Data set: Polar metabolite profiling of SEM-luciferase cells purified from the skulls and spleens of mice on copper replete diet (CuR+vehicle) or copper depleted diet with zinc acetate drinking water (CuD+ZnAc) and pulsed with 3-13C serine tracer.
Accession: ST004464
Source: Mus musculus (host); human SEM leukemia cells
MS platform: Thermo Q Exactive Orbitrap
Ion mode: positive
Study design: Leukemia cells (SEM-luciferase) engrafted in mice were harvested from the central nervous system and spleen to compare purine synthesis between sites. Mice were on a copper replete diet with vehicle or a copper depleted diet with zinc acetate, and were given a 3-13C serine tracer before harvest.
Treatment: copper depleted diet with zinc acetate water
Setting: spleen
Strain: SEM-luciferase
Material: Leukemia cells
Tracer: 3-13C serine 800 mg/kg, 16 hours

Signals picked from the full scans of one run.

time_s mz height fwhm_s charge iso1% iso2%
138 256.169 1.0e6 15 - - -
141 192.159 9.6e6 14 1 9 -
144 195.122 8.1e6 14 1 9 -
144 240.176 1.3e6 14 - - -
145 124.086 2.7e7 5 1 6 -
145 268.952 3.4e6 32 - - -
145 98.071 3.0e6 6 - - -
147 114.091 2.8e6 14 1 8 -
151 167.081 2.6e6 15 1 10 -
151 260.178 2.5e6 18 1 15 -
151 416.998 1.8e6 18 1 23 -
152 237.101 1.9e6 17 1 15 -
155 151.096 3.7e6 12 1 6 -
155 138.091 1.9e6 13 - - -
156 168.122 9.7e5 12 - - -
157 124.086 2.3e7 5 - - -
158 85.076 1.5e6 5 - - -
161 440.917 1.9e6 25 1 19 -
163 124.086 2.9e7 5 1 7 -
163 221.107 2.8e6 21 1 16 -
163 98.071 1.8e6 9 - - -
163 246.164 1.1e6 16 - - -
163 459.041 9.3e5 15 1 24 -
170 123.055 7.1e6 9 1 6 -
170 472.886 2.7e6 13 1 15 11
170 900.831 1.2e6 8 1 32 27
170 204.121 9.7e5 24 - - -
170 102.054 8.6e5 10 - - -
170 498.849 8.5e5 20 - - -
171 124.086 2.2e7 5 1 7 -
171 477.920 8.9e6 31 - - -
171 878.848 4.4e6 11 1 39 34
171 473.980 4.0e6 26 1 20 14
171 85.076 3.2e6 5 - - -
171 87.091 1.7e6 6 - - -
171 98.071 1.7e6 7 - - -
171 126.102 1.2e6 8 - - -
172 112.086 4.4e6 5 - - -
172 73.076 2.2e6 7 - - -
172 137.082 1.6e6 6 - - -
172 140.081 1.3e6 6 - - -
172 122.071 1.2e6 6 - - -
172 136.086 9.1e5 10 - - -
174 466.878 1.0e7 17 1 15 19
174 868.858 1.2e6 13 1 36 26
175 873.893 5.0e6 16 1 38 37
175 482.875 2.0e6 23 - - -
175 478.923 1.6e6 31 - - -
176 450.907 2.9e7 18 1 17 12
176 846.875 3.5e6 15 1 40 28
176 479.915 1.4e6 34 1 19 -
178 232.149 1.7e7 14 1 13 -
178 836.885 1.2e6 13 1 43 25
179 112.086 2.6e6 8 - - -
179 97.076 1.2e6 10 - - -
179 844.406 8.3e5 37 - - -
180 202.179 9.9e5 16 - - -
181 445.952 1.7e8 40 - - -
181 130.158 8.1e6 140 - - -
182 73.076 3.6e6 7 - - -
182 255.037 1.3e6 8 - - -
182 241.059 1.1e6 8 - - -
182 122.071 9.8e5 8 - - -
182 817.901 9.0e5 60 1 42 -
184 647.424 2.2e7 79 1 46 11
184 447.947 2.1e7 39 - - -
184 185.091 7.2e6 16 1 9 -
188 448.950 3.6e6 38 - - -
188 449.942 9.9e5 37 1 17 -
189 446.955 2.9e7 39 - - -
189 410.918 2.8e6 38 - - -
189 841.920 2.1e6 31 1 38 -
190 124.086 3.9e6 7 - - -
192 257.070 3.8e6 38 - - -
197 255.037 1.1e6 5 - - -
202 124.086 1.2e7 5 1 7 -
202 74.096 2.7e6 22 - - -
209 218.135 3.4e6 20 1 11 -
209 180.086 2.6e6 28 1 8 -
210 124.086 9.1e6 5 - - -
210 220.115 8.8e6 54 1 10 -
210 130.158 7.4e6 26 - - -
210 98.071 1.4e6 8 - - -
210 129.104 1.0e6 5 - - -
212 120.080 4.1e6 6 - - -
217 129.104 4.1e6 7 - - -
220 130.158 8.6e6 13 - - -
220 74.096 2.9e6 21 - - -
220 143.081 1.6e6 16 - - -
224 73.076 8.9e5 5 - - -
227 124.086 2.8e6 6 - - -
228 120.080 1.6e7 28 - - -
228 339.329 1.8e6 79 1 14 -
229 166.085 2.4e7 26 1 10 -
229 176.113 2.0e7 28 - - -
229 129.104 9.5e6 26 - - -
229 117.084 6.2e6 16 1 4 -
229 114.066 2.7e6 14 1 5 -
229 172.106 2.1e6 26 - - -
229 255.037 1.6e6 10 - - -
